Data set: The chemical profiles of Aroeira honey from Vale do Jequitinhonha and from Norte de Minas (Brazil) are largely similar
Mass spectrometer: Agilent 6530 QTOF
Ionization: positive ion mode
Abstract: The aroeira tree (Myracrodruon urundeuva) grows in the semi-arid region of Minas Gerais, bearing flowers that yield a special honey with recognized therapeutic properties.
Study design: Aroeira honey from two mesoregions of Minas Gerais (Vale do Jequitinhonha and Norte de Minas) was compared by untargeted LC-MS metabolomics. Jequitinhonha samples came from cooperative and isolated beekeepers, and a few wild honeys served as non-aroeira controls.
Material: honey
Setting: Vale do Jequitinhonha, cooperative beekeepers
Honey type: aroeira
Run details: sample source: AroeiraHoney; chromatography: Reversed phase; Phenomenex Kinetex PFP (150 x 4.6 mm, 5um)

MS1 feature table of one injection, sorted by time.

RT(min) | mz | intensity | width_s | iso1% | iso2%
10.11 | 136.076 | 3.3e3 | 5 | - | -
10.11 | 343.130 | 2.5e3 | 4 | - | -
10.11 | 113.964 | 2.3e3 | 12 | - | -
10.11 | 176.071 | 2.2e3 | 5 | - | -
10.11 | 413.060 | 2.0e3 | 6 | - | -
10.11 | 160.076 | 1.9e3 | 6 | - | -
10.11 | 109.073 | 1.7e3 | 16 | - | -
10.11 | 157.077 | 1.6e3 | 3 | - | -
10.11 | 184.006 | 1.4e3 | 6 | - | -
10.11 | 135.079 | 1.4e3 | 8 | - | -
10.11 | 429.029 | 1.3e3 | 3 | - | -
10.11 | 184.072 | 1.2e3 | 5 | - | -
10.11 | 134.062 | 1.2e3 | 5 | - | -
10.11 | 111.092 | 1.1e3 | 8 | - | -
10.12 | 150.091 | 5.0e3 | 4 | - | -
10.12 | 162.091 | 2.8e3 | 5 | - | -
10.12 | 377.086 | 2.0e3 | 6 | - | -
10.12 | 156.041 | 1.5e3 | 4 | - | -
10.12 | 185.071 | 1.4e3 | 5 | - | -
10.12 | 126.968 | 1.2e3 | 3 | - | -
10.12 | 388.132 | 1.2e3 | 15 | - | -
10.12 | 137.963 | 1.1e3 | 35 | - | -
10.13 | 311.113 | 2.8e3 | 8 | - | -
10.13 | 254.118 | 2.6e3 | 5 | - | -
10.13 | 333.187 | 2.1e3 | 9 | - | -
10.13 | 217.107 | 1.1e3 | 4 | - | -
10.13 | 233.135 | 1.1e3 | 6 | - | -
10.13 | 425.171 | 1.6e3 | 8 | - | -
10.14 | 314.129 | 4.7e3 | 4 | - | -
10.14 | 367.077 | 3.2e3 | 7 | - | -
10.14 | 476.305 | 2.0e3 | 5 | - | -
10.14 | 188.039 | 1.3e3 | 4 | - | -
10.14 | 216.062 | 1.1e3 | 4 | - | -
10.15 | 103.054 | 1.9e3 | 6 | - | -
10.15 | 459.282 | 1.8e3 | 3 | - | -
10.15 | 211.087 | 1.4e3 | 9 | - | -
10.15 | 311.141 | 1.3e3 | 15 | - | -
10.15 | 114.065 | 1.1e3 | 9 | - | -
10.16 | 324.108 | 1.6e3 | 4 | - | -
10.16 | 267.116 | 1.2e3 | 7 | - | -
